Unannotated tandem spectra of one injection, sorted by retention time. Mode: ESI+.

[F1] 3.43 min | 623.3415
(281.150, 29); (282.152, 5); (309.145, 13); (326.208, 100); (327.212, 15); (350.171, 7); (383.229, 12); (395.192, 23); (423.226, 6); (440.250, 14); (447.223, 16); (540.006, 7); (606.314, 21); (607.317, 9)

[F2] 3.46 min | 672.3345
(319.138, 6); (326.208, 43); (327.211, 6); (347.133, 69); (348.136, 8); (444.186, 61); (445.189, 11); (529.275, 30); (530.278, 6); (557.270, 100); (558.273, 31); (672.335, 46)

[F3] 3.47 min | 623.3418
(266.150, 18); (281.150, 46); (282.153, 7); (309.145, 23); (326.208, 100); (327.211, 17); (350.171, 11); (395.193, 34); (396.196, 8); (423.224, 11); (440.251, 23); (447.224, 22); (606.315, 41); (607.318, 15)

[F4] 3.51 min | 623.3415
(281.150, 100); (282.153, 17); (309.145, 53); (326.208, 89); (327.211, 16); (350.171, 24); (395.193, 84); (396.196, 16); (423.225, 21); (440.251, 57); (441.254, 15); (447.224, 48); (606.315, 94); (607.318, 38)

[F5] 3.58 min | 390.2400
(245.166, 7); (273.160, 17); (277.155, 100); (278.158, 15); (387.236, 5)

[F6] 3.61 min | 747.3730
(261.124, 49); (262.127, 7); (326.207, 14); (372.192, 12); (376.187, 100); (377.190, 19); (441.250, 10); (469.245, 59); (470.248, 17); (489.271, 6); (604.314, 26); (605.317, 11); (632.309, 17); (633.312, 7)

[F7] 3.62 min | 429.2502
(284.175, 5); (298.177, 100); (299.180, 11); (312.171, 8); (316.166, 47); (317.169, 9); (429.249, 7)

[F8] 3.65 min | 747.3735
(261.124, 47); (262.127, 7); (326.208, 7); (372.192, 10); (376.187, 100); (377.190, 17); (441.250, 8); (469.245, 52); (470.248, 15); (489.271, 6); (604.314, 21); (605.317, 9); (632.309, 15); (633.311, 9)

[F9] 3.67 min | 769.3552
(326.208, 14); (327.211, 4); (360.192, 11); (361.196, 2); (383.231, 3); (422.155, 4); (423.224, 3); (440.251, 14); (441.253, 8); (536.197, 2); (747.320, 2); (748.322, 4); (767.342, 2); (769.355, 100)

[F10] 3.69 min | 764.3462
(309.146, 9); (326.208, 46); (327.210, 10); (360.192, 12); (422.154, 32); (423.224, 24); (434.240, 14); (440.251, 100); (441.254, 24); (536.196, 27); (747.320, 39); (748.321, 14); (760.444, 10); (762.365, 12)

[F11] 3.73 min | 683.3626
(326.208, 62); (327.191, 21); (327.211, 12); (329.181, 17); (344.182, 10); (355.187, 100); (356.191, 19); (360.193, 16); (383.229, 11); (439.293, 8); (454.255, 33); (680.293, 10); (681.353, 11); (681.395, 16)

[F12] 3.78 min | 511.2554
(255.113, 100); (256.116, 15); (283.108, 42); (284.111, 10); (380.161, 5)

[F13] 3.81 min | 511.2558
(255.113, 100); (256.116, 17); (283.108, 45); (284.111, 6); (380.160, 7)

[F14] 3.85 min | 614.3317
(261.135, 100); (262.138, 13); (289.130, 93); (290.132, 13); (326.208, 65); (327.211, 9); (386.183, 39); (387.187, 9); (498.232, 4); (499.266, 6); (611.317, 96); (612.320, 31)

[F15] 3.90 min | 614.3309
(261.135, 100); (262.138, 12); (289.130, 91); (290.133, 13); (326.208, 60); (327.211, 13); (342.182, 4); (386.183, 42); (387.186, 11); (499.268, 6); (594.291, 3); (611.317, 36); (612.321, 15)

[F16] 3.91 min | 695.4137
(285.197, 8); (313.192, 11); (314.194, 2); (326.208, 17); (327.211, 3); (383.230, 17); (384.232, 4); (467.265, 2); (470.204, 3); (598.362, 4); (691.349, 2); (692.331, 2); (693.360, 2); (695.415, 100)

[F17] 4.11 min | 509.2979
(255.112, 9); (281.150, 100); (282.153, 31); (283.106, 7); (283.156, 6); (326.208, 83); (327.212, 14); (345.152, 6); (348.134, 5); (411.119, 5); (466.196, 6); (490.203, 7); (506.257, 5); (507.192, 9)

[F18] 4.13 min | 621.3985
(268.203, 11); (296.197, 6); (326.208, 100); (327.211, 16); (619.361, 12)

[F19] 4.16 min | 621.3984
(268.202, 9); (296.197, 8); (301.130, 3); (326.208, 100); (327.211, 20); (540.005, 3); (619.361, 10)

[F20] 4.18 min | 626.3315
(273.135, 74); (274.139, 12); (301.130, 100); (302.133, 16); (326.208, 82); (327.211, 33); (328.213, 5); (353.231, 6); (398.183, 64); (399.186, 19); (540.007, 4); (622.030, 82); (623.032, 22); (624.034, 5)

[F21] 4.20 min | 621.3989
(268.202, 8); (273.135, 7); (296.197, 8); (301.130, 9); (326.208, 100); (327.211, 16); (398.183, 7); (619.362, 5)

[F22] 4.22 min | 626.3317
(273.135, 77); (274.138, 9); (301.130, 100); (302.133, 15); (326.208, 75); (327.211, 28); (328.213, 3); (353.231, 4); (370.138, 4); (398.183, 72); (399.186, 19); (511.268, 5); (622.031, 53); (623.033, 14)

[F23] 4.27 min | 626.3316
(268.203, 5); (273.135, 50); (274.136, 9); (301.130, 73); (302.133, 12); (326.208, 73); (327.211, 39); (353.231, 7); (398.183, 50); (399.187, 14); (511.267, 5); (540.007, 5); (622.031, 100); (623.034, 29)

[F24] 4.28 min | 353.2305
(267.088, 3); (302.147, 4); (351.168, 5); (351.214, 16); (353.231, 100)

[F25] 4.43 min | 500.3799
(273.159, 72); (291.219, 53); (309.159, 40); (322.176, 28); (324.137, 100); (367.269, 38); (371.185, 28); (387.054, 42); (388.228, 29); (400.182, 30); (425.308, 34); (456.187, 30); (483.351, 85); (498.283, 29)

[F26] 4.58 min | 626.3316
(273.135, 25); (274.138, 3); (301.131, 37); (302.133, 7); (326.209, 19); (327.212, 3); (360.193, 3); (398.183, 34); (399.186, 11); (511.267, 6); (540.007, 6); (622.031, 100); (623.034, 29); (624.036, 5)

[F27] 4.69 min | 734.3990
(266.113, 12); (283.140, 18); (326.208, 19); (337.238, 10); (348.253, 27); (362.270, 13); (388.250, 26); (406.260, 14); (434.255, 11); (452.266, 16); (521.286, 20); (596.355, 41); (597.359, 21); (734.399, 100)

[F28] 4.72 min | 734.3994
(266.114, 17); (330.244, 14); (335.137, 12); (348.255, 20); (362.268, 15); (434.254, 13); (452.264, 38); (453.268, 11); (521.286, 27); (590.309, 14); (596.354, 19); (665.377, 45); (666.379, 17); (734.398, 100)

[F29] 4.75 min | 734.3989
(326.207, 17); (330.241, 22); (348.253, 24); (362.269, 14); (399.264, 21); (434.254, 18); (449.299, 15); (452.265, 32); (521.287, 21); (595.226, 14); (596.356, 20); (665.376, 55); (666.379, 23); (734.399, 100)

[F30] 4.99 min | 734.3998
(266.114, 26); (283.141, 9); (330.243, 9); (335.135, 19); (348.254, 7); (362.269, 9); (388.248, 7); (434.255, 10); (452.265, 26); (521.286, 7); (590.309, 7); (596.355, 7); (665.377, 11); (734.400, 100)

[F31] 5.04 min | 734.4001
(266.115, 28); (283.140, 9); (330.243, 11); (335.136, 17); (348.254, 10); (362.270, 13); (434.254, 13); (452.265, 36); (521.287, 9); (590.308, 10); (596.355, 10); (665.378, 13); (666.380, 9); (734.399, 100)

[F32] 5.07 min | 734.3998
(266.114, 46); (283.140, 10); (313.216, 12); (326.207, 10); (330.243, 10); (335.135, 25); (348.253, 10); (388.248, 12); (434.255, 16); (452.266, 31); (462.260, 10); (596.353, 14); (665.377, 16); (734.400, 100)

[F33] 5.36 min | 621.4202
(540.007, 1); (621.420, 100)

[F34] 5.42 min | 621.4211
(488.271, 1); (540.007, 2); (558.022, 1); (621.421, 100)

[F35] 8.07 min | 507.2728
(359.184, 1); (369.173, 1); (407.338, 3); (408.343, 1); (409.347, 1); (429.319, 12); (430.324, 2); (447.379, 1); (503.448, 1); (504.333, 2); (504.834, 1); (505.302, 1); (505.338, 2); (507.273, 100)

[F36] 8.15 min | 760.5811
(257.249, 28); (265.166, 8); (301.275, 64); (302.278, 11); (309.192, 17); (352.899, 37); (354.895, 10); (430.914, 11); (667.501, 11); (668.500, 8); (710.448, 11); (743.554, 30); (758.573, 11); (760.581, 100)

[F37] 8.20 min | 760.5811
(257.247, 10); (294.940, 17); (301.275, 52); (302.278, 29); (345.305, 11); (352.897, 89); (353.218, 10); (354.897, 33); (430.914, 47); (499.313, 15); (743.554, 22); (755.970, 10); (758.569, 12); (760.580, 100)

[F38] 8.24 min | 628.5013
(257.249, 34); (265.166, 8); (301.274, 100); (302.279, 16); (352.899, 8); (355.150, 10); (357.148, 13); (367.232, 9); (430.917, 9); (495.390, 12); (535.418, 22); (611.475, 24); (612.473, 12); (628.502, 26)

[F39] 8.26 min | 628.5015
(257.248, 48); (258.251, 10); (265.165, 9); (281.197, 7); (301.275, 100); (302.277, 24); (309.194, 17); (367.234, 14); (495.393, 8); (535.421, 19); (536.425, 9); (611.474, 28); (612.477, 18); (628.500, 38)

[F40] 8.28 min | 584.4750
(257.249, 58); (258.253, 15); (265.165, 21); (301.275, 100); (302.278, 28); (323.207, 18); (345.298, 13); (491.396, 16); (492.399, 7); (509.407, 9); (534.340, 10); (567.447, 17); (568.447, 12); (584.475, 18)

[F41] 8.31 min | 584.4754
(257.247, 57); (258.251, 11); (265.166, 21); (301.274, 100); (302.277, 23); (323.207, 15); (345.300, 11); (433.355, 8); (451.362, 7); (491.396, 13); (492.399, 10); (567.446, 25); (568.449, 16); (584.475, 14)

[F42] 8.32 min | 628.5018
(132.024, 16); (257.248, 45); (301.274, 100); (302.277, 31); (352.898, 24); (355.154, 15); (357.147, 44); (358.149, 22); (367.234, 21); (423.192, 14); (535.422, 14); (611.474, 18); (612.481, 15); (628.503, 36)

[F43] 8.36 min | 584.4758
(257.247, 100); (258.250, 15); (265.164, 24); (301.274, 99); (302.277, 30); (311.127, 35); (323.206, 21); (345.303, 23); (423.193, 30); (424.195, 16); (509.406, 17); (567.449, 20); (581.322, 17); (584.474, 46)

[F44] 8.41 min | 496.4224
(257.248, 74); (258.252, 23); (283.176, 15); (301.274, 49); (302.277, 20); (357.148, 100); (358.151, 21); (363.309, 11); (403.341, 42); (404.348, 14); (421.356, 12); (479.395, 33); (480.404, 11); (494.570, 26)

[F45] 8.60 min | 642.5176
(257.248, 51); (258.251, 11); (265.165, 13); (301.274, 100); (302.278, 31); (323.207, 14); (345.301, 14); (433.351, 7); (451.364, 8); (491.394, 23); (492.399, 10); (625.491, 20); (626.493, 8); (642.517, 27)

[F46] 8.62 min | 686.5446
(257.248, 32); (258.252, 8); (265.165, 22); (301.274, 100); (302.278, 27); (309.192, 11); (357.147, 11); (367.233, 11); (407.336, 8); (477.377, 8); (535.422, 17); (536.424, 12); (669.516, 11); (686.541, 48)

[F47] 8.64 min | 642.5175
(257.249, 53); (258.253, 9); (265.165, 16); (301.274, 100); (302.279, 20); (323.208, 21); (345.300, 11); (433.353, 7); (451.364, 9); (491.395, 14); (492.398, 6); (625.491, 12); (626.495, 8); (642.516, 19)

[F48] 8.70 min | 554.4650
(257.248, 100); (258.251, 25); (301.275, 71); (302.278, 14); (345.300, 19); (363.310, 18); (403.342, 54); (404.346, 15); (461.382, 7); (480.396, 9); (537.435, 9); (550.628, 13); (551.356, 15); (551.634, 12)

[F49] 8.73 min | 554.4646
(257.248, 100); (258.251, 28); (301.275, 68); (302.278, 13); (357.147, 8); (361.296, 7); (363.311, 7); (403.343, 30); (404.346, 8); (537.437, 14); (538.439, 7); (550.630, 20); (551.356, 13); (554.464, 9)

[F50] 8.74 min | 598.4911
(257.248, 26); (258.251, 6); (279.180, 9); (301.274, 100); (302.278, 31); (389.327, 5); (408.342, 4); (447.370, 9); (448.371, 5); (581.462, 7); (582.464, 5); (595.384, 11); (596.383, 5); (598.492, 8)

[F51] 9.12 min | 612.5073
(257.248, 100); (258.252, 13); (283.263, 12); (301.275, 69); (302.278, 14); (345.300, 20); (346.304, 9); (363.309, 12); (403.342, 60); (404.345, 21); (595.481, 12); (609.361, 10); (609.395, 11); (612.508, 12)

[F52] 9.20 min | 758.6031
(257.248, 60); (258.251, 10); (265.165, 17); (301.274, 100); (302.278, 18); (323.208, 16); (345.300, 16); (352.899, 11); (433.354, 6); (451.365, 7); (491.395, 37); (492.400, 10); (741.574, 8); (758.601, 54)

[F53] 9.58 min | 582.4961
(257.249, 23); (258.250, 8); (285.280, 100); (286.283, 19); (310.914, 8); (315.290, 90); (316.294, 22); (329.306, 17); (431.373, 15); (443.206, 9); (578.663, 12); (579.501, 11); (579.668, 10); (580.500, 9)

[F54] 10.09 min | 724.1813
(273.188, 64); (380.247, 55); (389.252, 55); (409.268, 99); (438.289, 100); (438.790, 53); (447.295, 96); (467.310, 88); (496.329, 74); (505.336, 83); (525.351, 58); (563.379, 75); (621.420, 68); (679.463, 72)

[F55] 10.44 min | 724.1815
(273.188, 62); (380.247, 59); (389.252, 67); (409.267, 97); (438.289, 100); (447.294, 88); (467.309, 88); (467.811, 50); (496.331, 83); (505.336, 63); (525.351, 53); (563.378, 58); (621.420, 57); (679.462, 63)

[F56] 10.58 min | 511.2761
(406.311, 8); (470.249, 100); (471.252, 34); (472.247, 42); (473.251, 11); (488.260, 32); (489.261, 11); (490.258, 12); (498.255, 15); (500.253, 7); (507.330, 16); (508.334, 8); (509.456, 15); (511.275, 12)

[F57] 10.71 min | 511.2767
(406.312, 5); (470.249, 100); (471.253, 27); (472.248, 36); (473.251, 7); (488.260, 26); (489.264, 7); (490.258, 10); (498.255, 13); (499.258, 5); (500.254, 6); (507.331, 4); (511.276, 9)

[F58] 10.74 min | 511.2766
(406.311, 4); (470.249, 100); (471.253, 27); (472.248, 32); (473.251, 7); (488.259, 25); (489.263, 7); (490.258, 9); (498.255, 12); (499.258, 5); (500.254, 5); (507.330, 4); (511.276, 8)

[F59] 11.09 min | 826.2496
(389.253, 49); (447.295, 81); (505.335, 85); (563.378, 85); (619.404, 31); (621.420, 93); (622.423, 33); (677.447, 31); (679.462, 92); (680.465, 38); (737.504, 100); (738.507, 34); (793.530, 31); (795.546, 94)

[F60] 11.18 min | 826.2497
(389.252, 50); (420.885, 33); (447.294, 58); (505.336, 67); (563.378, 80); (621.419, 83); (622.424, 32); (679.462, 90); (680.464, 35); (737.503, 100); (738.507, 40); (793.531, 25); (795.546, 86); (796.551, 39)

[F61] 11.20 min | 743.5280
(247.830, 42); (273.187, 64); (389.252, 52); (409.267, 79); (438.289, 88); (447.294, 67); (467.309, 100); (467.810, 51); (496.332, 75); (505.335, 61); (525.351, 48); (563.379, 42); (679.461, 53); (737.506, 42)

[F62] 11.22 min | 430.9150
(251.949, 4); (294.939, 7); (309.281, 7); (310.284, 6); (311.294, 25); (312.299, 12); (365.107, 8); (427.339, 4); (428.288, 4); (429.285, 5); (429.319, 100); (429.377, 4)

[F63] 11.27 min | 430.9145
(192.818, 5); (294.939, 28); (309.280, 48); (310.283, 11); (311.295, 100); (311.383, 4); (312.298, 24); (313.299, 5); (399.469, 5); (428.342, 6); (428.373, 6); (429.256, 4); (429.319, 84)

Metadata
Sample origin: Fungus (unidentified, possibly Aspergillus)
Sample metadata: setting: brine lake
Keywords: Aspergillus
